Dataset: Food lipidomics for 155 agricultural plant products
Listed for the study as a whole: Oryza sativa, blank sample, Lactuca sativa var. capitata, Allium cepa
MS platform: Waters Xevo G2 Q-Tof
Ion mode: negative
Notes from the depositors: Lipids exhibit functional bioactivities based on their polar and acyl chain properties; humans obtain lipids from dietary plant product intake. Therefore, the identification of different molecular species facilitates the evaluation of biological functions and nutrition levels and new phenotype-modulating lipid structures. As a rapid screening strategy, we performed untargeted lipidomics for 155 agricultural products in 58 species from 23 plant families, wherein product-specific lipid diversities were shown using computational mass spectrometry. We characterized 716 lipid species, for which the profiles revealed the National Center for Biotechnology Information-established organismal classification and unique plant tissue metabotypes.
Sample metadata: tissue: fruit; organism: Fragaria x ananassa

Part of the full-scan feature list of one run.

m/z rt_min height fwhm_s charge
695.467 7.94 4.8e2 3 -
788.649 7.94 4.4e2 1 -
115.000 7.94 3.4e2 3 -
144.882 7.94 2.6e2 2 -
320.719 7.95 2.2e2 2 -
485.283 7.95 1.4e2 2 -
319.228 7.95 1.3e2 2 -
187.939 7.96 2.3e2 1 -
157.046 7.96 1.5e2 1 -
201.965 7.96 1.6e2 2 -
107.027 7.96 1.3e2 2 -
144.879 7.97 4.0e2 3 -
257.818 7.97 3.7e2 1 -
180.839 7.97 3.3e2 1 -
914.705 7.97 3.2e2 3 1
971.789 7.97 2.7e2 3 -
128.032 7.97 1.3e2 1 -
691.430 7.97 1.2e2 4 -
162.839 7.97 3.8e2 1 -
136.050 7.98 1.6e2 3 -
925.767 7.99 3.4e2 1 -
148.051 7.99 1.6e2 1 -
243.905 7.99 1.4e2 2 -
102.936 7.99 8.7e1 7 -
972.799 7.99 2.0e2 3 -
913.707 8.00 4.3e2 6 -
221.841 8.00 4.0e2 4 -
972.812 8.00 3.4e2 3 -
116.036 8.00 2.7e2 1 -
914.723 8.00 2.1e2 2 -
940.739 8.00 8.5e1 3 -
691.438 8.00 1.1e2 3 -
159.977 8.01 2.0e2 2 -
162.845 8.01 1.7e2 1 -
115.002 8.02 4.9e2 3 -
117.020 8.02 2.0e2 2 -
142.882 8.03 3.4e2 8 -
319.228 8.03 1.9e2 2 -
181.072 8.03 1.6e2 1 -
187.939 8.03 3.2e2 2 -
231.932 8.04 2.0e2 5 -
107.027 8.04 1.6e2 2 -
124.050 8.04 1.1e2 3 -
150.066 8.04 1.0e2 3 -
288.756 8.04 1.8e2 4 -
125.034 8.04 1.1e2 2 -
221.845 8.04 2.7e2 2 -
693.449 8.05 3.0e2 2 -
195.802 8.05 8.6e1 2 -
144.881 8.05 3.9e2 3 -
162.839 8.05 2.2e2 2 -
130.041 8.06 1.6e2 3 -
136.045 8.06 1.3e2 2 -
199.801 8.06 1.1e2 2 -
133.041 8.06 9.2e1 2 -
671.469 8.07 3.8e2 3 -
669.449 8.07 3.3e2 3 -
165.024 8.07 9.9e1 2 -
694.450 8.07 4.2e2 1 -
109.043 8.07 3.1e2 2 -
187.941 8.07 2.9e2 1 -
300.216 8.07 1.5e2 2 -
185.913 8.07 1.4e2 2 -
123.057 8.08 2.0e2 2 -
121.043 8.08 1.5e2 1 -
120.055 8.08 1.2e2 1 -
115.000 8.08 2.9e2 2 -
231.931 8.09 1.4e2 2 -
697.481 8.10 3.4e2 2 -
989.780 8.10 5.0e2 5 -
197.806 8.11 3.9e2 4 -
106.041 8.11 2.3e2 2 -
671.474 8.11 3.2e2 2 -
199.808 8.11 2.5e2 1 -
107.022 8.11 1.4e2 5 -
991.789 8.12 1.0e2 1 -
160.053 8.12 1.0e2 1 -
159.070 8.12 9.0e1 2 -
195.813 8.13 4.5e2 2 -
221.842 8.13 4.0e2 3 -
101.931 8.13 2.2e2 3 -
257.821 8.13 1.8e2 1 -
300.205 8.13 1.0e2 2 -
691.447 8.13 9.5e1 3 -
139.008 8.13 1.7e2 4 -
699.512 8.13 1.7e2 1 -
181.939 8.13 8.5e1 3 -
159.976 8.13 1.7e2 2 -
324.715 8.13 1.6e2 2 -
430.627 8.13 1.5e2 2 -
119.025 8.14 1.1e2 2 -
223.840 8.14 9.5e1 2 -
197.806 8.15 4.3e2 2 -
144.879 8.15 4.9e2 3 -
320.717 8.16 3.1e2 2 -
148.054 8.16 1.6e2 1 -
670.448 8.16 9.7e1 2 -
672.484 8.17 1.0e2 4 -
115.004 8.17 3.9e2 3 -
322.711 8.18 2.9e2 2 -
144.885 8.18 2.8e2 2 -
693.450 8.18 2.2e2 3 -
240.867 8.18 2.1e2 1 -
300.209 8.18 8.9e1 2 -
320.722 8.19 3.1e2 2 -
101.932 8.19 1.5e2 2 -
139.005 8.19 1.4e2 2 -
121.040 8.19 1.8e2 4 -
197.805 8.20 3.4e2 3 -
697.481 8.20 1.8e2 2 -
195.810 8.20 3.3e2 2 -
130.042 8.20 9.7e1 2 -
187.943 8.21 2.9e2 3 -
123.054 8.21 2.1e2 2 -
107.023 8.21 1.8e2 4 -
167.881 8.21 1.0e2 2 -
146.876 8.21 2.7e2 2 -
141.034 8.22 1.9e2 1 -
672.475 8.22 2.6e2 1 -
146.963 8.22 2.5e2 2 -
241.142 8.22 1.1e2 2 -
889.697 8.23 3.9e2 1 -
137.005 8.23 2.4e2 2 -
110.034 8.23 2.3e2 1 -
693.462 8.23 1.6e2 1 -
179.904 8.23 1.4e2 2 -
174.955 8.23 1.3e2 3 -
696.452 8.23 1.3e2 2 -
141.937 8.23 9.2e1 2 -
139.008 8.24 1.0e2 2 -
134.035 8.24 2.2e2 2 -
257.817 8.25 2.0e2 3 -
191.020 8.25 1.2e2 3 -
671.465 8.25 2.7e2 5 -
197.909 8.25 9.7e1 1 -
231.935 8.26 1.8e2 2 -
101.932 8.26 1.2e2 2 -
693.441 8.27 3.0e2 1 -
111.008 8.27 1.5e2 3 -
697.481 8.27 1.4e2 2 -
148.053 8.27 1.3e2 2 -
123.059 8.27 1.3e2 2 -
115.005 8.27 2.5e2 5 -
671.474 8.27 2.4e2 1 -
915.729 8.28 3.2e2 3 1
669.454 8.28 2.2e2 3 -
130.040 8.28 1.0e2 4 -
925.767 8.28 2.5e2 3 -
672.472 8.28 1.8e2 1 -
137.006 8.28 9.1e1 2 -
202.938 8.28 1.2e2 2 -
695.464 8.29 2.4e2 2 -
255.827 8.29 1.9e2 1 -
146.968 8.29 1.0e2 3 -
107.025 8.29 1.8e2 3 -
135.020 8.29 1.2e2 3 -
160.841 8.30 1.7e2 3 -
926.753 8.30 1.3e2 3 -
288.754 8.30 2.1e2 1 -
106.042 8.30 1.9e2 2 -
123.057 8.31 1.5e2 3 -
119.027 8.31 1.2e2 2 -
133.045 8.31 1.2e2 1 -
257.818 8.31 1.7e2 2 -
241.142 8.31 1.6e2 1 -
696.466 8.31 1.6e2 2 -
124.052 8.31 1.4e2 2 -
263.889 8.31 1.1e2 2 -
113.034 8.32 1.1e2 2 -
127.051 8.32 1.1e2 2 -
221.843 8.32 4.7e2 5 -
320.717 8.32 2.1e2 2 -
146.879 8.32 1.4e2 2 -
148.049 8.32 2.3e2 1 -
199.806 8.32 1.7e2 2 -
227.938 8.32 1.1e2 1 -
925.748 8.33 3.2e2 2 -
673.478 8.33 2.4e2 1 -
917.732 8.33 2.4e2 3 -
694.458 8.33 2.3e2 1 -
943.745 8.33 1.3e2 3 -
691.445 8.33 1.0e2 3 -
243.895 8.34 2.1e2 2 -
286.752 8.34 1.1e2 3 -
112.998 8.34 1.6e2 4 -
157.931 8.35 1.3e2 2 -
115.003 8.35 3.5e2 2 -
130.041 8.35 1.8e2 3 -
942.748 8.36 9.4e1 2 -
195.816 8.37 4.2e2 2 -
146.966 8.37 2.3e2 4 -
121.042 8.37 2.4e2 3 -
219.847 8.38 4.9e2 3 -
485.282 8.38 1.6e2 2 -
137.009 8.39 1.6e2 2 -
320.710 8.39 2.7e2 4 -
124.050 8.39 1.7e2 3 -
320.719 8.41 2.1e2 3 -
195.814 8.41 3.5e2 1 -
695.469 8.42 3.3e2 5 -
